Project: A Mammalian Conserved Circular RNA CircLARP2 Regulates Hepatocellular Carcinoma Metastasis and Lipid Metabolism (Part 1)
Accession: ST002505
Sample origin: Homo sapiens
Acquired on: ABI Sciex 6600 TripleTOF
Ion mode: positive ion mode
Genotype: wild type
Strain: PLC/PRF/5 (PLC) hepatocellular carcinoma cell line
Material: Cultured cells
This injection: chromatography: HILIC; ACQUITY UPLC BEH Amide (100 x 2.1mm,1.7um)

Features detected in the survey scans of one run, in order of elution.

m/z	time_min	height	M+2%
878.813	16.92	8.9e6	-
904.830	16.92	8.7e6	24
803.711	16.92	5.4e6	-
998.814	16.92	4.5e6	-
617.549	16.92	4.4e6	-
1623.443	16.92	3.8e6	61
1602.382	16.92	3.7e6	67
1024.830	16.92	3.6e6	-
1597.424	16.92	3.0e6	88
1011.881	16.92	2.9e6	-
1410.021	16.92	2.3e6	-
1489.079	16.92	2.3e6	-
1576.366	16.92	2.3e6	-
777.694	16.92	2.1e6	-
1572.415	16.92	1.9e6	-
615.533	16.92	1.9e6	-
311.257	16.92	1.8e6	-
493.424	16.92	1.7e6	-
1628.398	16.93	4.1e6	52
1649.456	16.93	3.1e6	53
1654.412	16.95	2.9e6	73
928.740	16.95	2.5e6	-
1351.371	16.95	1.9e6	-
1353.368	16.95	1.8e6	-
867.683	16.96	9.3e6	24
930.846	16.96	6.9e6	-
829.726	16.96	6.1e6	-
917.835	16.96	3.8e6	-
1488.071	16.96	2.6e6	-
1680.428	16.96	2.2e6	-
1025.834	16.96	2.1e6	-
893.698	16.97	4.5e6	-
1470.037	16.97	2.4e6	-
960.799	16.97	2.1e6	-
982.818	16.99	4.7e6	-
609.523	16.99	3.9e6	-
959.743	16.99	1.8e6	-
954.791	17.01	1.2e7	34
697.517	17.01	3.2e6	-
877.724	17.02	2.0e7	21
1454.004	17.02	1.1e7	-
1475.066	17.03	2.3e7	57
599.502	17.03	1.7e7	-
884.768	17.03	1.7e7	-
574.490	17.03	1.7e7	-
855.741	17.03	7.4e6	-
671.502	17.03	6.2e6	-
928.774	17.03	5.3e6	-
913.801	17.03	3.9e6	-
956.862	17.03	3.8e6	-
942.847	17.03	3.3e6	-
939.817	17.03	3.1e6	-
264.268	17.03	2.9e6	-
746.846	17.03	2.6e6	-
1379.993	17.03	2.0e6	-
1504.100	17.03	2.0e6	-
910.784	17.04	1.9e7	-
1427.990	17.04	1.2e7	-
520.508	17.04	1.1e7	-
1480.019	17.04	7.5e6	-
742.649	17.05	4.4e6	-
1006.876	17.05	2.3e6	-
1484.052	17.05	1.8e6	-
600.505	17.06	8.1e6	-
1411.201	17.06	5.7e6	68
243.210	17.06	3.4e6	-
257.226	17.06	3.1e6	-
287.272	17.06	2.7e6	-
259.241	17.06	2.6e6	-
735.546	17.06	2.2e6	-
233.226	17.06	2.0e6	-
229.194	17.06	1.8e6	-
203.179	17.06	1.7e6	-
1077.928	17.07	2.3e7	31
927.739	17.07	1.8e7	-
649.517	17.07	1.7e7	-
931.749	17.07	1.7e7	24
953.755	17.07	1.2e7	-
623.502	17.07	1.1e7	-
905.757	17.07	9.6e6	-
697.590	17.07	5.4e6	-
881.756	17.07	4.8e6	-
943.713	17.07	4.1e6	-
1000.830	17.07	3.5e6	-
631.565	17.07	2.7e6	-
1503.096	17.07	2.6e6	-
969.728	17.07	2.3e6	-
507.476	17.07	2.0e6	-
992.860	17.07	1.7e6	-
974.815	17.08	8.8e6	-
627.533	17.08	6.3e6	-
901.725	17.08	4.4e6	-
546.523	17.08	2.1e6	-
1485.056	17.08	2.0e6	-
553.509	17.08	1.7e6	-
782.722	17.10	2.2e7	19
1025.896	17.10	2.0e7	23
509.456	17.10	1.3e7	-
537.488	17.10	1.3e7	9
595.470	17.10	8.4e6	-
